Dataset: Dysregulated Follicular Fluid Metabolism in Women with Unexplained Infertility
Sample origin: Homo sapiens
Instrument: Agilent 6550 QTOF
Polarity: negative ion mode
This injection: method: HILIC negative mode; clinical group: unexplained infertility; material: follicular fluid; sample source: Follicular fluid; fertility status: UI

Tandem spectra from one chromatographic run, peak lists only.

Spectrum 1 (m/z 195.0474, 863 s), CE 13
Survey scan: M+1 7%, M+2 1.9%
Mz 101.001 Int 1 | Mz 101.024 Int 1 | Mz 117.040 Int 1 | Mz 129.015 Int 1 | Mz 135.033 Int 1 | Mz 158.845 Int 4 | Mz 160.838 Int 100 | Mz 161.837 Int 3 | Mz 162.835 Int 44 | Mz 163.830 Int 1

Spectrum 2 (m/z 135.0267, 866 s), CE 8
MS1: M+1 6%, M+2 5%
Mz 108.030 Int 100 | Mz 114.981 Int 65 | Mz 115.979 Int 32 | Mz 135.025 Int 53

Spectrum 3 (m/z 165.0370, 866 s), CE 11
Mz 105.014 Int 43 | Mz 120.932 Int 21 | Mz 124.004 Int 15 | Mz 125.000 Int 28 | Mz 125.021 Int 54 | Mz 129.019 Int 9 | Mz 138.011 Int 26 | Mz 147.002 Int 13 | Mz 165.036 Int 100

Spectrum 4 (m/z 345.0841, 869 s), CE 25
Mz 118.980 Int 22 | Mz 119.015 Int 100 | Mz 124.037 Int 26 | Mz 132.853 Int 17 | Mz 179.140 Int 19 | Mz 228.006 Int 18 | Mz 245.093 Int 30 | Mz 246.091 Int 26 | Mz 253.034 Int 63 | Mz 345.082 Int 72

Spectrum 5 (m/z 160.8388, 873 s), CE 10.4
Mz 160.839 Int 100

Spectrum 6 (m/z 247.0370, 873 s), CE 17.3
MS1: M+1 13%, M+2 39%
Mz 123.005 Int 49 | Mz 129.000 Int 49 | Mz 173.074 Int 100 | Mz 175.040 Int 88 | Mz 176.032 Int 78 | Mz 192.046 Int 33 | Mz 210.972 Int 35

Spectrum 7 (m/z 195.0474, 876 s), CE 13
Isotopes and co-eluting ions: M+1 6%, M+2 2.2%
Mz 119.012 Int 3 | Mz 129.015 Int 5 | Mz 150.030 Int 2 | Mz 159.008 Int 2 | Mz 160.838 Int 100 | Mz 161.839 Int 3 | Mz 162.836 Int 57 | Mz 177.031 Int 2 | Mz 178.039 Int 2 | Mz 195.046 Int 3

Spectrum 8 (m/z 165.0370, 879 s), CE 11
Mz 107.010 Int 27 | Mz 123.040 Int 28 | Mz 124.012 Int 100 | Mz 125.019 Int 44 | Mz 129.016 Int 65 | Mz 130.018 Int 95 | Mz 132.865 Int 29 | Mz 165.034 Int 65

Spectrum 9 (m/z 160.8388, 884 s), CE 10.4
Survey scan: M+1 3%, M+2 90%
Mz 118.028 Int 20 | Mz 119.032 Int 8 | Mz 160.839 Int 100

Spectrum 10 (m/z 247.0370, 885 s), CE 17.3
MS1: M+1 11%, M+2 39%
Mz 134.023 Int 52 | Mz 155.926 Int 11 | Mz 177.805 Int 33 | Mz 201.832 Int 100

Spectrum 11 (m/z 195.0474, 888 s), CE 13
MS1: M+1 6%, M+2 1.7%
Mz 101.023 Int 7 | Mz 113.017 Int 4 | Mz 117.017 Int 4 | Mz 129.016 Int 12 | Mz 135.973 Int 5 | Mz 159.028 Int 6 | Mz 160.029 Int 5 | Mz 160.838 Int 100 | Mz 162.836 Int 39 | Mz 195.048 Int 33

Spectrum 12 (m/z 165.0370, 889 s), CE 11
Mz 108.005 Int 5 | Mz 108.043 Int 17 | Mz 125.021 Int 35 | Mz 132.869 Int 9 | Mz 138.040 Int 15 | Mz 147.026 Int 24 | Mz 147.893 Int 19 | Mz 148.846 Int 8 | Mz 165.037 Int 100

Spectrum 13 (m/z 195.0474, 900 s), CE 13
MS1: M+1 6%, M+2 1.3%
Mz 101.020 Int 22 | Mz 107.031 Int 9 | Mz 129.014 Int 92 | Mz 149.030 Int 16 | Mz 159.025 Int 56 | Mz 160.031 Int 9 | Mz 160.838 Int 100 | Mz 162.836 Int 18 | Mz 177.017 Int 8 | Mz 195.047 Int 68

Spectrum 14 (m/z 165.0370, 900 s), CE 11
Mz 108.014 Int 8 | Mz 108.044 Int 15 | Mz 116.986 Int 9 | Mz 123.999 Int 15 | Mz 138.044 Int 29 | Mz 140.047 Int 20 | Mz 165.035 Int 100

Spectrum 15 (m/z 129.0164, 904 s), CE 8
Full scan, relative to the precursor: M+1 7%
Mz 116.904 Int 84 | Mz 129.016 Int 100

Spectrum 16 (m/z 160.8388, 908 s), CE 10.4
Mz 118.026 Int 5 | Mz 160.838 Int 100

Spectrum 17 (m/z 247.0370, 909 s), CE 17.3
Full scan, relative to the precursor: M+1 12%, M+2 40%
Mz 111.002 Int 35 | Mz 163.032 Int 7 | Mz 185.079 Int 53 | Mz 210.971 Int 100 | Mz 211.970 Int 66 | Mz 214.817 Int 33 | Mz 218.250 Int 16 | Mz 247.037 Int 18

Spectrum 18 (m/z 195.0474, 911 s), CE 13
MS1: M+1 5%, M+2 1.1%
Mz 101.020 Int 12 | Mz 111.004 Int 18 | Mz 123.005 Int 9 | Mz 129.014 Int 43 | Mz 159.030 Int 13 | Mz 160.838 Int 25 | Mz 161.031 Int 13 | Mz 162.834 Int 12 | Mz 165.960 Int 20 | Mz 195.046 Int 100

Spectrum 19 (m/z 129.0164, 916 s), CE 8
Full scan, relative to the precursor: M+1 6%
Mz 128.870 Int 63 | Mz 129.048 Int 100

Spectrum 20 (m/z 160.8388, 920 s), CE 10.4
Mz 118.026 Int 19 | Mz 118.983 Int 6 | Mz 160.837 Int 100

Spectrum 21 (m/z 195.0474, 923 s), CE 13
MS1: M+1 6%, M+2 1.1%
Mz 101.021 Int 9 | Mz 129.004 Int 24 | Mz 129.014 Int 29 | Mz 140.993 Int 10 | Mz 159.023 Int 11 | Mz 159.886 Int 11 | Mz 160.840 Int 53 | Mz 161.837 Int 14 | Mz 162.837 Int 62 | Mz 195.046 Int 100

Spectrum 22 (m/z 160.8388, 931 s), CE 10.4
Mz 103.000 Int 33 | Mz 118.025 Int 100 | Mz 160.838 Int 77

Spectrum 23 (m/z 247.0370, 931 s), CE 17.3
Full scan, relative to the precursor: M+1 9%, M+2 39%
Mz 100.036 Int 91 | Mz 111.009 Int 16 | Mz 115.033 Int 100 | Mz 123.055 Int 60 | Mz 198.889 Int 11 | Mz 228.989 Int 80

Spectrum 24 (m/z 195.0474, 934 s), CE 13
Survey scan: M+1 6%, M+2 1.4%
Mz 100.999 Int 15 | Mz 129.013 Int 36 | Mz 130.022 Int 17 | Mz 141.013 Int 15 | Mz 159.026 Int 25 | Mz 160.838 Int 100 | Mz 162.800 Int 14 | Mz 162.836 Int 37 | Mz 177.035 Int 17 | Mz 195.045 Int 34

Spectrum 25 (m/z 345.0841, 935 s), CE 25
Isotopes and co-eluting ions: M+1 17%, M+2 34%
Mz 119.014 Int 100 | Mz 132.977 Int 18 | Mz 145.049 Int 17 | Mz 159.000 Int 13 | Mz 181.047 Int 19 | Mz 238.042 Int 13 | Mz 245.088 Int 21 | Mz 247.092 Int 15 | Mz 253.032 Int 24 | Mz 303.114 Int 14

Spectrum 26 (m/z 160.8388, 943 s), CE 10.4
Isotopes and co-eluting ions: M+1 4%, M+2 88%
Mz 123.283 Int 3 | Mz 132.022 Int 5 | Mz 160.838 Int 100

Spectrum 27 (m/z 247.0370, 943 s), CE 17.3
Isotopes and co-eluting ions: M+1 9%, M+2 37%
Mz 101.071 Int 71 | Mz 108.011 Int 100 | Mz 137.019 Int 74 | Mz 152.030 Int 37 | Mz 155.990 Int 61 | Mz 168.062 Int 53 | Mz 174.990 Int 57 | Mz 175.040 Int 22 | Mz 176.036 Int 21 | Mz 191.044 Int 55

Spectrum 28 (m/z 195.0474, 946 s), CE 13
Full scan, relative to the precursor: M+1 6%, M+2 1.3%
Mz 112.009 Int 4 | Mz 129.017 Int 31 | Mz 130.019 Int 2 | Mz 158.830 Int 4 | Mz 159.024 Int 10 | Mz 160.838 Int 100 | Mz 160.881 Int 1 | Mz 162.834 Int 32 | Mz 178.884 Int 7 | Mz 195.048 Int 34

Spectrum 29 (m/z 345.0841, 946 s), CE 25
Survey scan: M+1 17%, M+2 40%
Mz 115.025 Int 29 | Mz 119.013 Int 100 | Mz 120.013 Int 57 | Mz 145.048 Int 85 | Mz 160.005 Int 30 | Mz 162.018 Int 32 | Mz 231.028 Int 48 | Mz 291.099 Int 38 | Mz 330.178 Int 36 | Mz 345.089 Int 60

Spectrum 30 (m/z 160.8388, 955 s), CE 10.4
Mz 110.324 Int 10 | Mz 119.257 Int 4 | Mz 160.839 Int 100

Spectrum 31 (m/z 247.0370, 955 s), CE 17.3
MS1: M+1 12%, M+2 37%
Mz 102.880 Int 7 | Mz 128.029 Int 100 | Mz 154.947 Int 22 | Mz 175.037 Int 57 | Mz 217.967 Int 84

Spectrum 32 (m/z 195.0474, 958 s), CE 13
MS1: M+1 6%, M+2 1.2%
Mz 100.012 Int 10 | Mz 101.020 Int 3 | Mz 129.014 Int 20 | Mz 130.011 Int 4 | Mz 141.014 Int 11 | Mz 141.026 Int 4 | Mz 160.839 Int 100 | Mz 162.834 Int 54 | Mz 180.864 Int 5 | Mz 195.045 Int 44

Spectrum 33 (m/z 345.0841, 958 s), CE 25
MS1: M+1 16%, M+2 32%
Mz 115.048 Int 22 | Mz 119.014 Int 100 | Mz 120.014 Int 22 | Mz 132.035 Int 17 | Mz 134.020 Int 23 | Mz 143.076 Int 15 | Mz 225.041 Int 15 | Mz 227.041 Int 15 | Mz 316.078 Int 22 | Mz 345.083 Int 46

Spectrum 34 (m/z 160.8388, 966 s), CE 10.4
Mz 118.025 Int 19 | Mz 119.029 Int 4 | Mz 129.016 Int 11 | Mz 160.837 Int 100

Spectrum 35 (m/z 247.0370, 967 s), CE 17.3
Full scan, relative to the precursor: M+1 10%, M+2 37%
Mz 111.081 Int 100 | Mz 117.028 Int 47 | Mz 119.016 Int 50 | Mz 123.020 Int 53 | Mz 134.044 Int 71 | Mz 162.089 Int 54 | Mz 168.858 Int 29 | Mz 175.040 Int 96 | Mz 188.071 Int 54 | Mz 210.957 Int 46

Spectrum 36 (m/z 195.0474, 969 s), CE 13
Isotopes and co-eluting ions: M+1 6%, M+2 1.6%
Mz 101.030 Int 2 | Mz 122.947 Int 6 | Mz 129.017 Int 18 | Mz 131.021 Int 6 | Mz 131.033 Int 4 | Mz 158.840 Int 9 | Mz 159.025 Int 8 | Mz 160.838 Int 100 | Mz 162.835 Int 27 | Mz 195.046 Int 19

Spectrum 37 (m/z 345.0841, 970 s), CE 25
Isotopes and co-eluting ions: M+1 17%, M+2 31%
Mz 110.019 Int 16 | Mz 118.026 Int 21 | Mz 119.013 Int 100 | Mz 123.005 Int 18 | Mz 142.119 Int 15 | Mz 170.027 Int 15 | Mz 253.033 Int 37 | Mz 298.976 Int 18 | Mz 306.147 Int 15 | Mz 345.085 Int 39

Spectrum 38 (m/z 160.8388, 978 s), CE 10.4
Mz 118.028 Int 24 | Mz 136.966 Int 4 | Mz 160.838 Int 100

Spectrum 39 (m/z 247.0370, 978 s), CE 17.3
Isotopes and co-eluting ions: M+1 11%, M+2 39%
Mz 119.016 Int 35 | Mz 148.949 Int 42 | Mz 154.945 Int 47 | Mz 162.056 Int 100 | Mz 226.144 Int 18

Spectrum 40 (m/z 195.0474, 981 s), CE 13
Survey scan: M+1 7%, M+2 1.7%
Mz 111.006 Int 6 | Mz 113.856 Int 8 | Mz 119.014 Int 3 | Mz 129.012 Int 6 | Mz 130.167 Int 1 | Mz 135.977 Int 2 | Mz 141.017 Int 3 | Mz 160.839 Int 100 | Mz 162.835 Int 44 | Mz 195.047 Int 32

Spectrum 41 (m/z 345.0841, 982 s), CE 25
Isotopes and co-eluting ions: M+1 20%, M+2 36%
Mz 119.013 Int 100 | Mz 127.046 Int 16 | Mz 134.988 Int 22 | Mz 211.062 Int 18 | Mz 242.018 Int 24 | Mz 245.092 Int 42 | Mz 248.106 Int 17 | Mz 291.095 Int 21 | Mz 305.100 Int 20 | Mz 345.082 Int 82

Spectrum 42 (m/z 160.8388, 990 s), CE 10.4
Mz 118.017 Int 8 | Mz 119.010 Int 6 | Mz 160.839 Int 100

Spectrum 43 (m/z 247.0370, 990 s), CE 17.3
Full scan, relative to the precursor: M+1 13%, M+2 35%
Mz 119.006 Int 100 | Mz 120.940 Int 57 | Mz 190.015 Int 46 | Mz 191.029 Int 55 | Mz 204.140 Int 36

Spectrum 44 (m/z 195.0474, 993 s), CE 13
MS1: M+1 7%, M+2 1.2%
Mz 119.014 Int 5 | Mz 141.015 Int 12 | Mz 159.010 Int 5 | Mz 159.029 Int 8 | Mz 160.839 Int 100 | Mz 162.836 Int 58 | Mz 177.021 Int 8 | Mz 177.889 Int 5 | Mz 178.850 Int 6 | Mz 195.048 Int 30

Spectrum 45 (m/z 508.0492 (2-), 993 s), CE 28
Mz 420.070 Int 28 | Mz 420.571 Int 11 | Mz 811.136 Int 10 | Mz 812.151 Int 10 | Mz 813.155 Int 9 | Mz 839.139 Int 7 | Mz 840.064 Int 9 | Mz 840.140 Int 100 | Mz 841.141 Int 40 | Mz 842.142 Int 14

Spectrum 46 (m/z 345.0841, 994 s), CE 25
Mz 102.015 Int 16 | Mz 118.029 Int 20 | Mz 119.014 Int 100 | Mz 120.016 Int 16 | Mz 245.095 Int 22 | Mz 253.035 Int 39 | Mz 254.038 Int 18 | Mz 258.973 Int 22 | Mz 324.991 Int 15 | Mz 345.082 Int 59

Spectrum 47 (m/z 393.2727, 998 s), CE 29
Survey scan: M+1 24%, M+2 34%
Mz 107.010 Int 61 | Mz 111.005 Int 69 | Mz 175.035 Int 98 | Mz 198.945 Int 100 | Mz 218.050 Int 76 | Mz 223.967 Int 92 | Mz 258.110 Int 91 | Mz 289.037 Int 68 | Mz 339.206 Int 62 | Mz 351.184 Int 86

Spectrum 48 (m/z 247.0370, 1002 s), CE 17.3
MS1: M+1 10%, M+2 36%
Mz 118.976 Int 53 | Mz 127.058 Int 100 | Mz 132.031 Int 84 | Mz 135.116 Int 34 | Mz 149.021 Int 40 | Mz 162.095 Int 30 | Mz 171.999 Int 61 | Mz 190.051 Int 73 | Mz 192.959 Int 37 | Mz 196.989 Int 29

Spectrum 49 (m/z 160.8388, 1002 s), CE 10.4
Mz 118.027 Int 17 | Mz 119.011 Int 25 | Mz 160.838 Int 100

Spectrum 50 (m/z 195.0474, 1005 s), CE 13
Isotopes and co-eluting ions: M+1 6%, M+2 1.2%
Mz 111.005 Int 5 | Mz 126.995 Int 7 | Mz 129.017 Int 13 | Mz 134.973 Int 17 | Mz 158.834 Int 7 | Mz 160.838 Int 100 | Mz 161.837 Int 12 | Mz 162.837 Int 68 | Mz 176.888 Int 25 | Mz 177.894 Int 6

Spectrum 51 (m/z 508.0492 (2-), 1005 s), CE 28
Mz 134.019 Int 8 | Mz 398.073 Int 9 | Mz 420.068 Int 27 | Mz 420.572 Int 18 | Mz 796.148 Int 11 | Mz 811.127 Int 11 | Mz 840.140 Int 100 | Mz 841.084 Int 17 | Mz 841.142 Int 63 | Mz 842.152 Int 12

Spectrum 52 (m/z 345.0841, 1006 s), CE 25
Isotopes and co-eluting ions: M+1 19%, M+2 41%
Mz 119.014 Int 90 | Mz 120.015 Int 18 | Mz 134.037 Int 24 | Mz 237.033 Int 22 | Mz 245.088 Int 40 | Mz 254.035 Int 20 | Mz 262.979 Int 19 | Mz 276.084 Int 19 | Mz 293.166 Int 19 | Mz 345.084 Int 100

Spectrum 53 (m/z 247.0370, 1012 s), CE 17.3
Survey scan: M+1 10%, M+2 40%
Mz 111.079 Int 44 | Mz 119.870 Int 42 | Mz 175.042 Int 100 | Mz 178.987 Int 34 | Mz 179.001 Int 44 | Mz 184.000 Int 24 | Mz 192.935 Int 39 | Mz 192.964 Int 23 | Mz 202.961 Int 22 | Mz 210.992 Int 13

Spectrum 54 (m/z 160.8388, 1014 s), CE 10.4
Mz 118.027 Int 20 | Mz 119.009 Int 13 | Mz 119.048 Int 17 | Mz 119.162 Int 1 | Mz 121.997 Int 5 | Mz 122.989 Int 1 | Mz 125.896 Int 3 | Mz 136.060 Int 16 | Mz 136.087 Int 2 | Mz 160.838 Int 100

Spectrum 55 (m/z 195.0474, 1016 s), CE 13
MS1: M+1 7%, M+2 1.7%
Mz 119.013 Int 5 | Mz 129.016 Int 11 | Mz 135.969 Int 7 | Mz 160.838 Int 100 | Mz 161.838 Int 8 | Mz 162.796 Int 6 | Mz 162.836 Int 42 | Mz 176.887 Int 6 | Mz 178.992 Int 7 | Mz 195.048 Int 29

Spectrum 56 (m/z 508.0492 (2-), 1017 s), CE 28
Mz 118.027 Int 14 | Mz 299.073 Int 5 | Mz 420.067 Int 34 | Mz 420.571 Int 18 | Mz 811.138 Int 8 | Mz 812.136 Int 5 | Mz 839.129 Int 6 | Mz 840.140 Int 100 | Mz 841.142 Int 56 | Mz 842.147 Int 14

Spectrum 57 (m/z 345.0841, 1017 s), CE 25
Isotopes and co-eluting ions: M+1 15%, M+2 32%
Mz 111.998 Int 35 | Mz 117.067 Int 26 | Mz 118.024 Int 48 | Mz 119.014 Int 70 | Mz 122.030 Int 23 | Mz 245.092 Int 31 | Mz 253.035 Int 32 | Mz 284.984 Int 29 | Mz 311.176 Int 31 | Mz 345.081 Int 100

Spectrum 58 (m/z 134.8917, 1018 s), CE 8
Mz 101.931 Int 2 | Mz 134.892 Int 100

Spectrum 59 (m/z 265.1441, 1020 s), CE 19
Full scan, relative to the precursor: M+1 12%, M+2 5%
Mz 111.007 Int 35 | Mz 113.007 Int 8 | Mz 133.037 Int 8 | Mz 138.015 Int 3 | Mz 147.009 Int 4 | Mz 184.043 Int 4 | Mz 198.002 Int 6 | Mz 206.005 Int 4 | Mz 244.951 Int 8 | Mz 265.145 Int 100

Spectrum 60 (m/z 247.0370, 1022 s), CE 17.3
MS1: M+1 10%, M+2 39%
Mz 118.995 Int 35 | Mz 130.985 Int 74 | Mz 134.059 Int 45 | Mz 143.030 Int 100 | Mz 155.943 Int 81 | Mz 167.057 Int 52 | Mz 176.999 Int 21 | Mz 204.079 Int 63 | Mz 210.997 Int 50 | Mz 217.854 Int 18
